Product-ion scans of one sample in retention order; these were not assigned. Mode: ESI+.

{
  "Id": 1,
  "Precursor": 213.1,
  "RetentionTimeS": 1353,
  "mz": [185.0,168.0,72.0,140.0,156.9,71.4],
  "intensity": [100,64,12,5,2,2]
}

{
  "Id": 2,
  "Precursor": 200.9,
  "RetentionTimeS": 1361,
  "mz": [128.8,182.8,146.8,110.9,176.8,152.9,158.8,100.8,194.4,187.2,144.1,145.2,149.0,154.9,183.6],
  "intensity": [100,45,26,16,8,4,4,3,3,3,2,2,2,2,2]
}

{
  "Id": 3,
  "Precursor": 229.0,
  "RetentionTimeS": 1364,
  "mz": [210.8,146.8,128.8,193.0,110.8,210.1,229.1,82.9,128.2,140.9,201.0,214.3,199.9,188.4,186.7,69.8,209.2,169.6,182.0,174.3,145.2],
  "intensity": [100,44,39,19,12,11,9,8,8,8,7,4,3,3,3,3,3,2,2,2,2]
}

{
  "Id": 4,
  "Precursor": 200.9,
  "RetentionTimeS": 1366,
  "mz": [128.8,182.9,146.8,110.9,127.8,182.2,100.9,176.5,159.0,145.8,175.0],
  "intensity": [100,30,25,13,7,7,6,6,4,2,2]
}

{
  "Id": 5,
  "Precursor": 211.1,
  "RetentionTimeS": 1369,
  "mz": [211.1,183.1,85.9,182.4,192.9,70.1,194.2,155.0,200.9,127.0,131.0,138.1,154.1,184.0,167.3,156.1,209.3,175.2,69.3,140.8,110.9,164.2],
  "intensity": [100,96,42,41,37,36,26,16,11,9,7,7,7,5,5,5,5,5,5,4,4,4]
}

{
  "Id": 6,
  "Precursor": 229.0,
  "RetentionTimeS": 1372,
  "mz": [211.0,146.7,128.7,210.3,110.8,192.8,141.0,229.0,227.0,81.5,114.8,173.0,208.6,200.1,100.9,182.5,216.1,70.9,97.1,201.0,187.0],
  "intensity": [100,83,54,18,12,12,11,8,7,5,4,4,4,3,3,3,3,3,2,2,2]
}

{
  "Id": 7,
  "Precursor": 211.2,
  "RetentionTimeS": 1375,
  "mz": [211.1,183.1,70.0,85.9,182.2,193.0,155.0,166.1,138.1,127.0,194.0,209.1,147.2,194.7,184.1,114.0,71.4,175.0,153.1,111.1,128.8,141.1],
  "intensity": [100,26,12,11,8,4,4,3,3,3,2,2,2,2,2,1,1,1,1,1,1,1]
}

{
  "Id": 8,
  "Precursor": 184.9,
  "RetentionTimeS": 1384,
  "mz": [98.9,68.9,80.9,71.0,79.0,86.8,116.4,67.5,139.8,56.8],
  "intensity": [100,39,31,22,7,7,4,4,4,3]
}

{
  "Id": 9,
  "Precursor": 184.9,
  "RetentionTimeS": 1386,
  "mz": [98.9,68.9,81.1,70.9,86.9,78.9,133.7,139.7,68.0,116.8],
  "intensity": [100,44,30,16,11,7,4,3,2,2]
}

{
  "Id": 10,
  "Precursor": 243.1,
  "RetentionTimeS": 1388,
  "mz": [216.1,200.0,172.1,243.1,201.0,173.2,218.1,199.3,217.1,174.2,190.3,156.0,186.6,228.1,207.2],
  "intensity": [100,90,66,41,15,13,12,8,8,7,7,4,3,3,2]
}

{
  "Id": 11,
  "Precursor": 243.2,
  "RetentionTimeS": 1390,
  "mz": [172.0,216.1,199.9,243.0,174.1,173.1,200.9,189.5,188.5,217.9,217.2,190.1,171.3,212.9,175.0,191.0,238.8,229.7],
  "intensity": [100,87,85,35,17,11,10,6,6,6,6,6,4,3,3,3,3,2]
}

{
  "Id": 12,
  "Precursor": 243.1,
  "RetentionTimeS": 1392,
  "mz": [216.1,199.9,172.1,243.1,217.9,190.0,174.1,217.1,173.0,189.4,201.0,239.0,211.2,171.4,225.1],
  "intensity": [100,82,79,42,24,11,11,10,8,7,3,2,2,2,2]
}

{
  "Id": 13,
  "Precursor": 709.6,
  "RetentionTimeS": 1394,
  "mz": [691.2,597.2,620.6,397.2,589.4,551.2,666.1,518.3,580.4,561.0,692.3,603.1,650.7,578.2,642.1,306.2,590.6,445.8,682.2,684.4,594.3,468.2],
  "intensity": [100,82,59,49,47,44,38,37,32,32,32,32,30,28,27,27,25,25,25,22,19,18]
}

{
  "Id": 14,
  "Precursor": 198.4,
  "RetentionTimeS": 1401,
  "mz": [169.2,174.7,170.1,70.1,198.2,171.2,183.2,156.8,142.0,179.9,180.9,114.2,113.3,85.8,72.9,130.5,78.3,127.2,140.9,91.2,139.4,72.2],
  "intensity": [100,84,60,31,24,20,18,18,17,16,12,12,10,9,9,9,9,8,8,7,6,6]
}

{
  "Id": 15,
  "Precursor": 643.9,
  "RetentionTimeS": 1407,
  "mz": [533.1,598.2,485.3,625.5,511.3,555.2,626.9,443.2,466.8,562.6,599.0,346.3,613.2,321.1,333.2,502.1,644.2,564.1,613.9,607.0,335.2,544.3],
  "intensity": [100,78,74,59,54,51,51,43,42,37,37,32,32,31,31,30,23,19,16,16,11,9]
}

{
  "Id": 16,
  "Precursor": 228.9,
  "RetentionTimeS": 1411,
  "mz": [211.0,146.8,128.7,210.2,192.9,229.0,186.8,212.0,69.9,205.9,140.8,214.9,204.5,101.0,183.1,127.6,200.7,125.1,182.2,126.2,198.8,83.0],
  "intensity": [100,98,50,40,37,14,12,12,11,10,9,6,6,6,6,5,5,5,4,4,4,3]
}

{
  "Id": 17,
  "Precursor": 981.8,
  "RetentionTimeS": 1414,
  "mz": [745.3,963.5,965.0,911.6,838.0,952.6,890.8,850.6,648.7,949.6,422.0,836.1,787.5,570.4,426.1,709.1,612.0,662.1],
  "intensity": [100,79,59,57,36,30,26,25,24,23,19,18,16,15,13,9,6,4]
}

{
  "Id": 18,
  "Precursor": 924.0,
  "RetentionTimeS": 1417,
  "mz": [905.1,906.7,831.4,866.8,887.7,629.1,748.3,892.3,704.4,841.5,880.4,695.0,792.7,775.2,886.4,773.6,878.8,861.8,902.8,894.0,924.2,838.5],
  "intensity": [100,83,81,74,71,61,59,56,45,43,43,41,39,38,32,31,29,28,26,25,22,19]
}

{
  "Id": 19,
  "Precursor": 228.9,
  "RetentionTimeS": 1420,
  "mz": [211.0,128.7,146.8,229.1,140.9,210.1,204.7,187.2,192.8,199.8,78.5,70.0,200.9,110.7,186.4,146.2,100.7,143.6,107.2,183.3,212.4,160.8],
  "intensity": [100,38,37,18,16,12,10,7,7,6,6,5,5,4,4,3,3,3,2,2,2,2]
}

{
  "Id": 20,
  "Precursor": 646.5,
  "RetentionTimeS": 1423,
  "mz": [572.5,629.9,428.7,507.8,616.7,467.2,537.9,509.6,546.4,589.8,283.0,600.0,464.9,573.2,596.4,627.6,556.7,534.5,242.9,614.2,492.1,629.2],
  "intensity": [100,89,59,55,49,46,45,38,37,36,32,30,29,26,24,24,22,22,21,21,19,14]
}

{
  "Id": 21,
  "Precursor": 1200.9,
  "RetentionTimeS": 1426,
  "mz": [1201.2,1155.9,1154.0,938.8,413.2,1006.0,1183.1,944.3],
  "intensity": [100,67,32,30,25,18,16,5]
}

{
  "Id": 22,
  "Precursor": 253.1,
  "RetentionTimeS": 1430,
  "mz": [235.2,126.9,108.7,196.9,154.6,234.2,224.9,223.6,253.3,206.3,228.9,171.2,243.7,80.8,207.1,126.1,232.5,216.6,174.9,245.8,211.4,136.7],
  "intensity": [100,76,43,34,29,29,23,21,21,21,20,20,20,19,17,17,11,10,10,10,10,9]
}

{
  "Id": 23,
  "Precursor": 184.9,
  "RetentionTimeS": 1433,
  "mz": [98.9,68.9,87.1,180.9,80.5,70.9,181.7,144.1,81.1,171.9,157.2,79.2,86.0,166.3,167.4,161.7,126.6,160.4,128.7,169.0,56.8,70.3],
  "intensity": [100,35,23,20,19,19,13,12,11,11,9,9,8,7,7,6,5,5,5,4,4,4]
}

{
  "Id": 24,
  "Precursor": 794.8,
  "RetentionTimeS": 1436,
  "mz": [776.5,681.1,575.1,766.1,668.3,676.0,748.6,442.0,777.4,534.5,734.3,635.0,733.4,640.5,639.3,305.1,736.7,623.8,631.2,647.3,588.9,485.8],
  "intensity": [100,90,82,66,61,61,33,31,30,30,29,28,28,27,26,24,24,23,22,21,20,20]
}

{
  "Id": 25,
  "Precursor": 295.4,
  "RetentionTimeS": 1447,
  "mz": [267.1,120.1,277.1,268.1,251.1,213.3,278.0,250.1,295.2,177.2,224.7,263.0,223.8,195.1,236.9,222.8,249.1,276.0,272.3,189.0,253.3,151.9],
  "intensity": [100,65,31,23,21,11,10,10,10,10,7,7,7,6,6,6,6,5,4,4,4,3]
}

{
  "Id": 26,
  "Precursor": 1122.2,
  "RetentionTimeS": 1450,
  "mz": [990.0,777.9,889.8,878.6,789.7,779.0,766.6,693.2,483.7,555.0,322.3,990.6,870.1,1079.1,757.8,969.9,567.0,891.2,534.3,616.2,757.2,1009.0],
  "intensity": [100,34,29,28,24,19,16,14,13,12,10,10,8,8,7,7,6,5,5,5,5,5]
}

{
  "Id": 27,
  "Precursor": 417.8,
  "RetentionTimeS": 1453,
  "mz": [400.0,346.6,399.1,270.0,361.3,291.6,358.9,390.0,356.2,358.3,147.2,389.2,386.1,206.2,371.9,381.3,374.2,387.4,347.2,369.9,276.5,354.0],
  "intensity": [100,93,89,83,76,65,65,58,50,49,47,43,43,43,39,38,37,37,35,34,24,24]
}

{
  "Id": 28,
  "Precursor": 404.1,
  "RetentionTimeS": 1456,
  "mz": [386.2,404.5,345.5,266.1,339.2,329.1,301.3,368.0,363.4,359.1,255.9,347.6,349.2,385.4,387.0,280.5,372.2,176.0,131.3,316.9,262.0,269.1],
  "intensity": [100,88,85,59,55,45,45,41,39,37,34,33,24,23,22,22,22,21,20,19,19,17]
}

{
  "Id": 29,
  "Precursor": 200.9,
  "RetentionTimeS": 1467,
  "mz": [128.8,182.9,110.8,200.5,146.9,176.7,128.0,156.8,173.0,158.9,174.8,177.8,82.7,109.9,85.9,146.1,127.1,153.0,125.8,164.8,176.0],
  "intensity": [100,29,14,11,9,7,6,6,6,5,5,5,5,4,3,3,3,3,3,3,2]
}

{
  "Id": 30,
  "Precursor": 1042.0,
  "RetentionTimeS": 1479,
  "mz": [906.6,1023.3,858.3,1000.8,1023.9],
  "intensity": [100,73,54,38,10]
}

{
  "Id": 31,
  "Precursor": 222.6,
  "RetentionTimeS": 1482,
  "mz": [222.2,189.8,193.7,179.9,177.9,203.9,176.9,204.9,195.1,119.0,207.0,216.7,148.9,215.2,151.1,180.8,152.5,123.2,90.9,175.0,161.1,192.1],
  "intensity": [100,78,69,59,55,48,42,42,40,28,25,24,24,22,21,20,18,17,16,10,9,8]
}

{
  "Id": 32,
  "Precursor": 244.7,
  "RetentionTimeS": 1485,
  "mz": [120.1,216.9,226.1,201.2,227.1,168.0,117.1,174.1,124.8,163.0,185.2,214.0,70.2,199.6,230.0,188.7,186.9,220.8,188.1,194.7,148.3,172.3],
  "intensity": [100,43,21,17,14,13,13,12,11,9,8,8,7,6,6,6,6,6,6,6,5,5]
}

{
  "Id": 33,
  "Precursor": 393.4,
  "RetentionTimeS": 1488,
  "mz": [393.4,337.5,375.2,343.4,295.5,330.1,237.9,377.0,364.3,382.1,335.0,365.1,350.2,191.2,264.8,379.5,378.4,347.9,150.1,376.0,309.2,301.0],
  "intensity": [100,52,32,25,17,16,13,13,13,12,11,11,11,11,10,10,10,9,9,9,9,8]
}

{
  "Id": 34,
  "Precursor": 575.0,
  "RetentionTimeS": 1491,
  "mz": [556.3,542.0,557.2,490.0,546.5,538.5,548.3,428.1,360.0,527.8,317.8,532.5,555.4,565.1,214.3,520.3,540.2,518.0,543.1,284.8,259.4,503.6],
  "intensity": [100,85,82,79,76,63,61,56,50,44,44,43,37,34,32,32,31,28,27,26,26,26]
}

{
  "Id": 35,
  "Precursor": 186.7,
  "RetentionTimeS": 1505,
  "mz": [168.9,146.6,186.9,163.7,181.4,128.9,144.9,157.8,159.1,167.9,118.8,116.5,153.8,81.0,114.8,150.8,112.9,99.9,176.4,148.5],
  "intensity": [100,13,12,11,10,7,6,5,4,4,4,4,3,3,3,3,3,3,2,2]
}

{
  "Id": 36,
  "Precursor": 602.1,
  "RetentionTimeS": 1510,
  "mz": [584.2,602.3,469.0,570.3,583.3,427.3,227.8,573.7,258.9,525.7,488.4,556.4,515.2,294.9,406.2,571.5,512.1,580.3,533.7,451.3,485.3,358.3],
  "intensity": [100,70,70,59,57,56,43,39,35,30,29,21,17,15,13,11,11,11,11,10,9,9]
}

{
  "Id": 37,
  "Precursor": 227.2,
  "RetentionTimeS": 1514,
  "mz": [199.1,182.0,86.0,198.4,154.1,209.1,171.2],
  "intensity": [100,72,27,6,6,4,2]
}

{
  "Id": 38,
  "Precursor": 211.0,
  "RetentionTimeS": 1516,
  "mz": [182.9,70.0,193.0,85.9,179.0,194.1,154.8,127.0,138.2,211.1,192.1,130.9,190.3,165.0,196.1,207.9,165.7,168.6,113.5,111.0,150.1,209.0],
  "intensity": [100,44,35,22,17,16,13,11,10,10,9,8,7,6,6,5,5,5,5,5,5,4]
}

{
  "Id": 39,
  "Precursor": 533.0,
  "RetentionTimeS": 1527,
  "mz": [533.4,515.0,500.2,514.3,488.4,270.7,505.3,478.3,504.4,381.7,496.3,306.8,446.5,442.1,497.4,334.9,494.2,414.0,368.5,307.5,491.0,465.1],
  "intensity": [100,97,47,43,28,28,27,27,27,25,23,23,21,20,20,19,19,19,18,17,16,15]
}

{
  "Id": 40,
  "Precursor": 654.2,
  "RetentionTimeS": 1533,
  "mz": [580.9,636.1,617.3,568.6,608.3,610.9,624.3,469.6,343.1,594.4,598.0,541.1,566.2,534.0,635.3,654.1,596.8,573.8,551.9,625.0,607.0,519.3],
  "intensity": [100,88,87,72,70,66,64,61,61,52,50,47,43,42,36,33,26,26,23,22,20,15]
}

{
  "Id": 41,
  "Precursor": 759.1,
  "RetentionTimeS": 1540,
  "mz": [740.8,701.2,690.0,730.9,702.0,527.3,627.4,715.1,644.3,696.7,725.9,553.8,563.1,602.8,324.9,550.9,465.8,741.7,450.8,709.3,306.2,695.5],
  "intensity": [100,88,88,69,63,56,51,45,43,42,41,40,39,36,32,31,29,29,25,24,21,19]
}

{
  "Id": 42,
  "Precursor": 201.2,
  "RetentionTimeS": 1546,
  "mz": [128.8,182.9,154.9,110.9,146.8,201.1,119.0,177.6,152.8,130.9,159.1,157.2,137.1,83.8,127.8,181.7,174.3,124.9,145.3,155.9,154.1,176.6],
  "intensity": [100,40,29,22,20,9,5,5,5,5,5,4,4,4,4,3,3,3,3,2,2,2]
}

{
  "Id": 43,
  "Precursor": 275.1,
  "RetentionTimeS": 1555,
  "mz": [257.0,256.3,185.0,275.5,247.3,146.9,159.2,205.2,270.1,116.3,188.7,202.4,243.0],
  "intensity": [100,11,10,6,5,5,4,4,4,3,3,2,2]
}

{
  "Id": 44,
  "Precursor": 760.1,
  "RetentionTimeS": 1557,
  "mz": [687.2,742.2,714.9,555.3,386.1,656.3,741.1,597.1,300.5,571.3,680.0,673.8,655.3,681.6,672.4,723.8,630.7,422.9,529.2,688.5,415.7,607.5],
  "intensity": [100,52,48,47,41,41,35,34,32,30,29,24,23,23,22,20,20,17,14,13,13,13]
}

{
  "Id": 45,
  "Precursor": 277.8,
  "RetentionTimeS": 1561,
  "mz": [259.9,249.0,198.3,216.5,230.3,254.3,259.0,236.6,249.8,190.7,239.3,273.2,191.7,263.2,85.0,231.1,221.0,123.2,181.7,121.1,232.2,261.1],
  "intensity": [100,74,55,49,35,32,31,27,24,24,22,19,18,16,16,16,15,15,14,14,13,12]
}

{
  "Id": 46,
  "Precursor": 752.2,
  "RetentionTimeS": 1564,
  "mz": [752.6,621.0,427.1,652.4,735.4,405.3,622.0,528.0,667.4,669.0,666.6,721.5,556.9,505.0,705.0,584.8,616.2,565.9,716.6,258.6,664.4,260.8],
  "intensity": [100,72,50,49,47,46,44,41,39,39,35,35,30,27,26,26,26,26,26,25,18,18]
}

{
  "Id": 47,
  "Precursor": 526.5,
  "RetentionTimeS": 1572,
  "mz": [509.0,497.9,508.0,450.3,526.1,397.4,489.7,489.0,465.9,325.5,310.1,480.1,377.8,511.8,471.3,481.5,461.0,436.1,458.8,391.7,408.0,337.0],
  "intensity": [100,49,48,44,40,31,31,26,24,24,23,22,21,20,18,18,15,15,14,14,14,13]
}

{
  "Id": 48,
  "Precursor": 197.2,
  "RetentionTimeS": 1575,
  "mz": [169.0,113.0,168.0,140.7,139.1,96.0,123.7,179.8,177.8,126.2,128.8,120.9,86.1,165.3,197.1,190.8,173.9,114.1,150.7,72.2,88.2,178.7],
  "intensity": [100,41,17,17,15,14,14,13,10,9,9,9,9,7,7,6,6,6,6,5,5,5]
}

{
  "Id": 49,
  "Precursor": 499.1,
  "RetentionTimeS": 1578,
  "mz": [481.1,480.2,447.8,424.1,477.3,452.9,470.9,468.4,455.3,486.8,420.7,241.5,384.9,422.0,430.1,437.3,149.0,240.6,439.6,482.1,382.1,428.5],
  "intensity": [100,89,69,64,60,50,45,43,43,38,38,37,36,35,35,35,35,33,30,27,27,26]
}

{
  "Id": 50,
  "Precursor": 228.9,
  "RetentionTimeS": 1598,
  "mz": [210.9,146.8,128.8,229.0,210.1,140.8,182.1,186.5,139.1,200.5,213.2,193.1,127.0,145.2,174.9,204.3,183.1,71.0,80.7,121.1,202.9,214.8],
  "intensity": [100,39,36,22,21,11,9,9,7,7,6,5,5,5,5,5,5,4,4,4,4,4]
}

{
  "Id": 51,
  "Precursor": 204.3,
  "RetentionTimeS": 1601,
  "mz": [204.3,189.1,177.0,180.7,159.0,195.9,176.1,135.0,160.0,186.0,175.3,149.0,190.1,112.8,118.9,145.8,97.0,186.8,96.1,164.5,163.2,161.8],
  "intensity": [100,15,14,10,10,9,7,7,7,6,6,6,5,5,5,4,4,3,3,3,3,2]
}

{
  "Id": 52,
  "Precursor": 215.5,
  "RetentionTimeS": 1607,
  "mz": [158.8,187.1,197.4,157.9,116.0,199.0,215.2,159.8,128.7,173.1,171.2,178.9,141.9,169.1,213.8,146.7,202.5,209.6,120.0,198.2,144.9,135.0],
  "intensity": [100,49,43,39,35,35,35,33,22,17,16,13,12,12,11,9,9,8,8,6,5,5]
}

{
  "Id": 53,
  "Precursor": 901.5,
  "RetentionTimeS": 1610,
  "mz": [734.3,764.0,727.7,883.0,901.7,854.1,869.2,770.1,860.0,622.2,709.5,449.2,551.1,815.2,833.4,858.3,616.7,872.0,855.8,523.5,778.5,873.4],
  "intensity": [100,92,68,61,58,52,43,43,42,40,39,37,35,33,32,30,30,25,24,23,23,23]
}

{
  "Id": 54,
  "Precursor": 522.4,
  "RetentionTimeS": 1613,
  "mz": [504.4,522.4,474.8,481.3,477.2,345.8,491.2,324.3,428.6,494.0,433.0,479.0,454.9,426.3,437.4,458.9,451.3,337.6,409.2,505.3,494.9,362.3],
  "intensity": [100,77,54,51,49,43,40,40,37,36,36,36,35,34,33,32,31,30,29,29,28,27]
}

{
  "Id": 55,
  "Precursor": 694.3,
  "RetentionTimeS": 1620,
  "mz": [495.9,675.4,532.4,214.3,577.8,558.8,694.6,465.2,531.1,581.2,366.2,563.3,677.1,527.5,250.2,637.7,676.2,514.4,651.1,411.4,649.2,513.2],
  "intensity": [100,86,70,63,62,49,49,45,40,39,38,37,35,34,31,30,29,28,27,27,26,26]
}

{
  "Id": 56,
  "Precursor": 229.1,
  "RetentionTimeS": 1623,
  "mz": [210.9,146.9,128.8,193.0,229.1,210.2,140.9,111.0,146.2,139.0,187.0,212.1,171.2,100.8,209.6,82.9,181.4,140.3,164.7,185.9,182.1,200.0],
  "intensity": [100,63,45,24,13,13,12,12,10,9,7,7,6,6,5,5,4,4,3,3,3,3]
}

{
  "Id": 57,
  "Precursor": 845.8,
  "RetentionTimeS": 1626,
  "mz": [828.3,550.1,472.3,487.7,416.1,685.2,651.7,609.6,803.3,647.3,771.2,778.0,702.2,553.8,719.2,767.3,796.2,506.0,662.2,827.2,636.0,679.1],
  "intensity": [100,73,66,52,42,37,32,31,28,27,27,27,26,25,24,24,24,24,23,23,22,21]
}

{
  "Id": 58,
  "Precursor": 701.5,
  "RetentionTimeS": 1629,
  "mz": [701.4,655.3,683.1,538.6,531.3,653.9,485.8,583.3,610.0,675.4,644.4,472.6,312.6,554.2,656.4,558.2,682.2,334.0,492.9,526.2,528.3,641.4],
  "intensity": [100,89,89,67,44,43,42,39,36,33,33,32,29,28,27,26,25,24,24,20,20,18]
}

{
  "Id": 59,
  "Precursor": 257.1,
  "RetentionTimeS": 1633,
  "mz": [238.7,200.7,199.0,225.1,192.2,233.7,212.0,143.2,157.2,197.3,212.9,160.9,229.4,239.7,242.2,241.4,215.2,214.1,251.8,184.3,226.5,230.2],
  "intensity": [100,39,35,33,28,27,25,24,23,22,21,20,20,19,17,16,15,15,14,13,11,11]
}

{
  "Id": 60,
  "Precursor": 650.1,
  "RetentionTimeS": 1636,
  "mz": [576.8,606.5,631.7,622.5,634.4,313.8,503.2,603.3,577.6,617.3,431.7,589.8,396.2,441.5,566.7,277.1,605.2,501.2,569.2,594.3,500.0,556.4],
  "intensity": [100,74,72,69,48,46,38,34,29,29,28,27,25,25,22,17,17,17,16,15,15,13]
}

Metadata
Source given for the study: lichen-associated bacterial communities
MS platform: Ion trap LC/MS Thermo
Preparation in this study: Bacterial extracts analysed by LC-MS on a Thermo ion trap instrument in positive ionisation mode.
Method: positive mode, ion trap LC-MS
Project: lichen-associated bacterial communities extracts positive mode
Accession: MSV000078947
